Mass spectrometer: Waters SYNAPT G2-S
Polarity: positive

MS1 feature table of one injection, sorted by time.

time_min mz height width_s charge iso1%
3.01 128.107 4.1e2 27 - -
3.01 527.098 4.0e2 12 - -
3.03 201.065 2.3e3 10 - -
3.03 553.292 7.2e2 21 - -
3.03 263.101 7.2e2 18 - -
3.03 187.108 6.6e2 13 - -
3.03 287.091 5.4e2 7 - -
3.03 233.091 4.5e2 9 - -
3.03 339.154 4.2e2 31 - -
3.04 193.098 1.5e3 18 - -
3.04 135.081 1.4e3 8 - -
3.04 229.154 1.3e3 30 1 21
3.04 199.063 1.0e3 15 - -
3.04 154.072 8.8e2 20 - -
3.04 197.117 8.1e2 9 - -
3.04 267.132 7.8e2 11 - -
3.04 245.147 5.6e2 11 - -
3.04 235.132 5.0e2 39 - -
3.06 194.103 1.4e3 14 - -
3.06 310.211 1.3e3 12 - -
3.06 167.081 1.1e3 17 - -
3.06 152.107 8.4e2 19 - -
3.06 244.117 7.8e2 11 - -
3.06 181.052 6.8e2 8 - -
3.06 245.150 6.8e2 30 - -
3.06 514.533 6.7e2 38 - -
3.06 198.075 6.6e2 16 - -
3.06 292.164 6.5e2 9 - -
3.06 189.125 6.4e2 21 - -
3.06 684.203 6.0e2 6 - -
3.06 486.501 5.0e2 48 - -
3.06 237.122 4.8e2 17 - -
3.06 176.072 4.1e2 28 - -
3.06 309.143 3.9e2 12 - -
3.08 256.103 1.9e3 18 - -
3.08 146.118 1.5e3 9 - -
3.08 282.144 8.4e2 35 - -
3.08 163.040 7.0e2 13 - -
3.08 145.134 5.1e2 12 - -
3.08 319.135 5.0e2 20 - -
3.08 326.144 4.6e2 10 - -
3.08 760.217 4.5e2 33 - -
3.08 274.165 4.0e2 14 - -
3.09 285.143 1.9e3 27 1 26
3.09 290.149 1.5e3 14 - -
3.09 267.136 1.4e3 16 - -
3.09 266.149 1.4e3 32 - -
3.09 213.087 1.3e3 14 1 14
3.09 234.133 6.7e2 15 - -
3.09 235.065 5.5e2 16 - -
3.09 216.086 5.3e2 19 - -
3.09 285.332 4.5e2 14 - -
3.09 197.128 4.3e2 27 - -
3.09 239.174 4.1e2 24 - -
3.11 162.055 1.7e3 10 - -
3.11 226.155 1.1e3 22 - -
3.11 169.133 6.6e2 17 - -
3.11 167.070 6.3e2 17 - -
3.11 223.101 5.5e2 6 - -
3.11 302.194 5.3e2 12 - -
3.11 158.437 5.3e2 5 - -
3.11 239.136 4.1e2 18 - -
3.11 112.050 3.9e2 11 - -
3.13 158.081 1.6e3 15 - -
3.13 285.123 1.3e3 15 - -
3.13 305.302 1.2e3 48 - -
3.13 343.149 9.7e2 15 1 31
3.13 259.095 7.4e2 15 1 30
3.13 125.035 7.2e2 14 - -
3.13 325.138 4.7e2 11 - -
3.13 207.138 4.0e2 37 - -
3.15 165.065 1.9e3 13 1 14
3.15 123.044 8.4e2 21 - -
3.15 160.096 8.2e2 10 - -
3.15 121.101 6.7e2 16 - -
3.15 507.111 6.0e2 13 - -
3.15 346.221 5.9e2 24 - -
3.15 281.114 4.5e2 15 - -
3.15 112.076 4.0e2 38 - -
3.16 177.164 2.0e3 9 1 13
3.16 302.148 1.0e3 10 1 26
3.16 158.471 4.2e2 9 - -
3.18 191.045 1.5e3 14 - -
3.18 155.045 1.1e3 12 - -
3.18 167.118 1.0e3 14 - -
3.18 297.154 6.9e2 18 - -
3.18 158.454 5.2e2 19 - -
3.18 142.086 4.7e2 38 - -
3.18 399.123 4.3e2 11 - -
3.20 144.081 1.9e3 10 1 13
3.20 140.107 1.3e3 23 1 13
3.20 324.227 8.0e2 6 - -
3.20 411.198 6.3e2 8 - -
3.20 343.043 5.5e2 11 - -
3.20 245.076 4.9e2 11 - -
3.20 158.464 4.1e2 6 - -
3.21 138.055 1.4e3 12 - -
3.21 154.061 1.2e3 13 - -
3.21 267.058 1.1e3 13 - -
3.21 137.060 1.1e3 18 - -
3.21 179.045 8.7e2 15 - -
3.21 385.205 8.6e2 5 - -
3.21 341.180 8.5e2 7 - -
3.21 327.066 8.3e2 14 - -
3.21 290.157 7.2e2 12 - -
3.21 402.232 5.7e2 6 - -
3.21 158.424 4.7e2 13 - -
3.23 196.073 1.7e3 13 1 16
3.23 124.024 1.3e3 41 - -
3.23 319.135 9.3e2 9 - -
3.23 363.162 7.3e2 6 - -
3.23 166.053 7.1e2 10 - -
3.23 158.413 4.6e2 17 - -
3.23 256.084 3.9e2 8 - -
3.23 302.198 3.9e2 9 - -
3.26 166.084 2.1e3 11 - -
3.26 157.076 2.1e3 13 - -
3.26 256.048 2.1e3 8 1 10
3.26 203.081 1.6e3 12 - -
3.26 221.092 1.5e3 7 - -
3.26 130.065 1.4e3 19 - -
3.26 263.102 1.1e3 9 - -
3.26 175.086 1.1e3 8 - -
3.26 244.078 8.0e2 12 - -
3.26 382.148 7.9e2 30 1 33
3.26 379.134 7.7e2 8 - -
3.26 144.065 7.1e2 11 - -
3.26 217.097 6.8e2 12 - -
3.26 103.054 6.8e2 7 - -
3.26 335.109 6.7e2 12 - -
3.26 168.066 4.1e2 9 - -
3.26 268.163 4.0e2 11 - -
3.28 245.091 1.3e3 9 1 13
3.28 423.161 5.4e2 11 - -
3.29 158.060 7.3e2 19 - -
3.29 135.091 5.8e2 7 - -
3.29 489.173 5.4e2 5 - -
3.31 220.049 1.7e3 6 - -
3.31 238.093 1.3e3 11 - -
3.31 182.057 7.0e2 11 - -
3.31 291.085 5.4e2 8 - -
3.33 205.072 7.5e2 6 - -
3.33 220.082 7.1e2 11 - -
3.33 135.092 6.3e2 12 - -
3.33 179.117 5.4e2 12 - -
3.33 624.191 4.5e2 5 - -
3.35 299.054 1.0e3 15 1 29
3.35 275.109 9.6e2 9 - -
3.35 265.123 8.5e2 4 - -
3.35 412.163 5.4e2 24 - -
3.35 287.145 4.2e2 5 - -
3.35 250.144 4.0e2 8 - -
3.36 519.183 1.4e3 8 - -
3.36 144.324 4.1e2 6 - -
3.36 252.089 3.9e2 10 - -
3.38 203.121 4.9e2 21 - -
3.38 453.157 4.8e2 9 - -
3.40 505.096 9.8e2 9 1 28
3.40 844.226 9.4e2 5 - -
3.40 380.132 5.4e2 13 - -
3.41 828.233 2.2e3 7 1 35
3.41 491.153 1.3e3 7 - -
3.41 757.229 1.2e3 7 - -
3.41 297.144 9.9e2 13 - -
3.41 787.200 7.3e2 6 - -
3.41 194.067 7.0e2 9 - -
3.41 169.060 5.4e2 10 - -
3.41 243.155 5.2e2 6 - -
3.41 162.022 5.1e2 7 - -
3.41 518.164 4.6e2 7 - -
3.41 433.131 4.0e2 11 - -
3.41 166.058 4.0e2 7 - -
3.43 769.193 1.8e3 7 1 30
3.43 228.097 1.2e3 7 - -
3.43 527.047 9.7e2 8 - -
3.43 166.097 7.8e2 9 - -
3.43 393.154 7.1e2 6 - -
3.43 190.086 5.9e2 9 - -
3.43 240.134 4.2e2 5 - -
3.43 136.040 4.0e2 12 - -
3.45 625.173 2.0e3 6 - -
3.45 126.091 1.9e3 6 - -
3.45 254.149 1.3e3 6 - -
3.45 210.112 1.3e3 6 - -
3.45 172.096 1.1e3 7 - -
3.45 156.101 1.0e3 7 - -
3.45 265.118 1.0e3 6 - -
3.45 189.124 8.0e2 10 - -
3.45 134.060 7.6e2 10 - -
3.45 291.135 7.6e2 8 - -
3.45 245.149 7.6e2 10 - -
3.45 554.186 7.5e2 5 - -
3.45 376.090 7.4e2 11 - -
3.45 501.187 7.4e2 7 - -
3.45 255.134 7.1e2 7 - -
3.45 195.005 7.1e2 6 - -
3.45 173.131 5.8e2 9 - -
3.45 242.010 5.6e2 4 - -
3.45 281.148 5.5e2 8 - -
3.45 296.159 4.3e2 10 - -
3.45 223.075 4.1e2 8 - -
3.45 197.092 4.1e2 5 - -
3.45 292.117 4.1e2 6 - -
3.45 233.156 4.0e2 7 - -
3.45 177.091 3.9e2 5 - -
3.47 202.107 2.3e3 7 - -
3.47 181.060 2.2e3 7 - -
3.47 162.055 2.2e3 10 1 15
3.47 184.097 2.0e3 7 - -
3.47 378.084 2.0e3 8 1 26
3.47 137.060 1.6e3 8 - -
3.47 153.138 1.6e3 4 - -
3.47 132.065 1.5e3 12 - -
3.47 301.068 1.4e3 9 - -
3.47 210.042 1.4e3 5 - -
3.47 123.044 1.4e3 9 - -
3.47 307.031 1.4e3 6 - -
3.47 192.032 1.4e3 7 - -
3.47 241.085 1.4e3 6 - -
3.47 175.108 1.3e3 5 - -
3.47 243.133 1.3e3 6 - -
3.47 310.128 1.2e3 4 - -
3.47 366.117 1.2e3 7 - -
3.47 129.055 1.1e3 7 - -
3.47 269.148 1.1e3 6 - -
3.47 240.158 1.1e3 6 - -
3.47 259.095 1.1e3 11 - -
3.47 136.062 1.0e3 6 - -
3.47 174.091 1.0e3 5 - -
3.47 213.123 1.0e3 6 - -
3.47 417.117 1.0e3 8 - -
3.47 452.153 1.0e3 11 - -
3.47 231.134 9.5e2 5 - -
3.47 152.034 9.2e2 8 - -
3.47 202.053 9.1e2 6 - -
3.47 135.055 9.0e2 10 - -
3.47 163.039 8.8e2 6 - -
3.47 315.063 8.6e2 5 - -
3.47 130.050 8.5e2 7 - -
3.47 195.137 8.4e2 5 - -
3.47 235.132 8.3e2 6 - -
3.47 149.096 8.3e2 10 - -
3.47 107.049 8.1e2 7 - -
3.47 285.102 8.0e2 6 - -
3.47 272.123 8.0e2 8 - -
3.47 199.107 7.9e2 4 - -
3.47 135.117 7.8e2 5 - -
3.47 149.060 7.7e2 7 - -
3.47 125.108 7.6e2 7 - -
3.47 157.097 7.6e2 5 - -
3.47 511.053 7.4e2 4 - -
3.47 207.138 7.4e2 7 - -
3.47 289.069 7.3e2 6 - -
3.47 286.138 7.3e2 5 - -
3.47 156.065 7.1e2 4 - -
3.47 151.075 7.0e2 8 - -
3.47 105.070 6.9e2 4 - -
3.47 228.054 6.9e2 11 - -
3.47 423.173 6.9e2 6 - -
3.47 152.071 6.8e2 10 - -
3.47 301.175 6.7e2 6 - -
3.47 181.086 6.5e2 7 - -
3.47 208.060 6.4e2 8 - -
3.47 263.069 6.3e2 14 - -
3.47 124.112 6.3e2 5 - -
3.47 121.101 6.2e2 9 - -
3.47 333.147 6.0e2 8 - -
3.47 215.139 5.7e2 9 - -
3.47 287.159 5.6e2 6 - -
3.47 183.114 5.6e2 5 - -
3.47 179.081 5.6e2 10 - -
3.47 182.081 5.5e2 7 - -
3.47 167.118 5.4e2 8 - -
3.47 153.040 5.4e2 8 - -
3.47 554.180 5.4e2 7 - -
3.47 175.148 5.3e2 7 - -
3.47 137.096 5.2e2 6 - -
3.47 236.058 5.0e2 6 - -
3.47 222.055 5.0e2 7 - -
3.47 205.122 5.0e2 8 - -
3.47 311.159 4.9e2 4 - -
3.47 158.081 4.9e2 10 - -
3.47 130.086 4.9e2 9 - -
3.47 151.039 4.8e2 13 - -
3.47 364.137 4.3e2 5 - -
3.47 107.085 4.3e2 12 - -
3.47 164.037 4.3e2 6 - -
3.47 138.092 4.3e2 7 - -
3.47 191.142 4.3e2 7 - -
3.47 179.070 4.2e2 12 - -
3.47 210.076 4.0e2 5 - -
3.47 125.096 3.9e2 10 - -
3.47 242.113 3.9e2 8 - -
3.47 147.080 3.9e2 7 - -
3.48 215.117 2.1e3 5 - -
3.48 181.134 2.0e3 6 - -
3.48 209.128 1.4e3 6 - -
3.48 617.232 1.3e3 6 - -
3.48 138.022 1.2e3 6 - -
3.48 243.112 1.1e3 9 - -
3.48 287.054 1.1e3 8 - -
3.48 187.123 1.1e3 5 - -
3.48 389.122 1.1e3 4 - -
3.48 217.118 1.1e3 9 - -
3.48 224.058 9.5e2 6 - -
3.48 154.050 9.4e2 8 - -
3.48 177.054 9.0e2 6 - -
3.48 122.060 8.6e2 6 - -
3.48 317.097 8.4e2 7 - -
3.48 463.086 8.3e2 9 - -
3.48 348.142 8.1e2 7 - -
3.48 283.141 8.1e2 8 - -
3.48 128.071 7.1e2 21 - -
3.48 183.043 7.1e2 6 - -
3.48 229.118 6.9e2 4 - -
3.48 191.106 6.8e2 7 - -
3.48 227.102 6.8e2 5 - -
3.48 188.092 6.7e2 7 - -
3.48 223.059 6.7e2 7 - -
3.48 238.144 6.6e2 7 - -
3.48 131.085 6.6e2 9 - -
3.48 163.111 6.3e2 9 - -
3.48 178.086 5.9e2 13 - -
3.48 184.060 5.9e2 10 - -
3.48 156.032 5.8e2 7 - -
3.48 100.076 5.8e2 8 - -
3.48 126.054 5.7e2 13 - -
3.48 285.147 5.0e2 8 - -
3.48 147.116 4.9e2 9 - -
3.48 195.065 4.8e2 5 - -
3.48 610.182 4.7e2 10 - -
3.48 449.104 4.6e2 5 - -
3.48 265.154 4.5e2 6 - -
3.48 121.065 4.3e2 8 - -
3.48 207.103 4.1e2 8 - -
3.48 227.088 4.0e2 6 - -
3.50 438.237 2.0e3 5 - -
3.50 315.227 1.3e3 6 - -
3.50 241.070 1.3e3 6 - -
3.50 435.127 1.3e3 6 - -
3.50 146.060 1.2e3 18 - -
3.50 209.117 1.2e3 10 - -
3.50 254.102 6.2e2 7 - -
3.50 167.070 5.1e2 9 - -
3.50 287.089 3.9e2 8 - -
3.53 102.055 1.5e3 31 - -
3.53 121.040 9.5e2 7 - -
3.53 247.096 8.9e2 9 - -
3.53 316.102 7.9e2 7 - -
3.53 357.277 6.6e2 16 - -
3.53 144.081 6.5e2 10 - -
3.53 334.112 5.6e2 6 - -
3.53 144.293 5.3e2 10 - -
3.53 206.102 5.1e2 15 - -
3.53 144.408 5.0e2 16 - -
3.55 188.070 1.7e3 14 1 15
3.55 331.116 1.7e3 8 - -
3.55 137.071 1.4e3 3 - -
3.55 497.123 1.3e3 8 - -
3.55 622.136 8.3e2 8 1 36
3.55 222.097 6.9e2 17 - -
3.55 144.382 6.3e2 19 - -
3.55 144.348 6.3e2 20 - -
3.55 343.159 5.2e2 12 - -
3.55 220.082 4.5e2 10 - -
3.56 116.107 2.2e3 4 - -
3.56 747.149 7.9e2 7 1 45
3.56 144.375 6.2e2 24 - -
3.56 372.109 6.0e2 9 - -
3.56 144.355 4.3e2 10 - -
3.58 155.117 1.1e3 7 - -
3.58 146.117 7.6e2 7 - -
3.58 261.182 6.5e2 10 - -
3.58 144.414 6.4e2 24 - -
3.58 114.092 5.0e2 10 - -
3.60 196.083 1.2e3 16 - -
3.60 629.078 6.1e2 15 - -
3.60 151.111 5.0e2 15 - -
3.60 678.111 5.0e2 8 - -
3.61 803.126 8.0e2 11 1 35
3.61 185.128 7.6e2 5 - -
3.61 754.096 6.6e2 10 1 37
3.61 207.112 6.4e2 5 - -
3.61 144.428 6.1e2 7 - -
3.61 144.401 5.9e2 12 - -
3.63 151.086 1.3e3 3 - -
3.63 416.263 1.1e3 5 - -
3.63 690.584 7.3e2 9 - -
3.63 346.221 7.1e2 12 - -
3.63 149.107 6.2e2 6 - -
3.63 144.336 5.4e2 7 - -
3.63 504.057 4.5e2 10 - -
3.63 563.570 3.9e2 9 2 39
3.65 751.592 1.8e3 8 1 56
3.65 689.084 1.5e3 10 2 122
3.65 261.180 9.3e2 15 - -
3.65 109.101 6.5e2 19 - -
3.65 759.604 5.1e2 11 - -
3.65 144.362 5.0e2 9 - -
3.65 144.341 4.7e2 6 - -
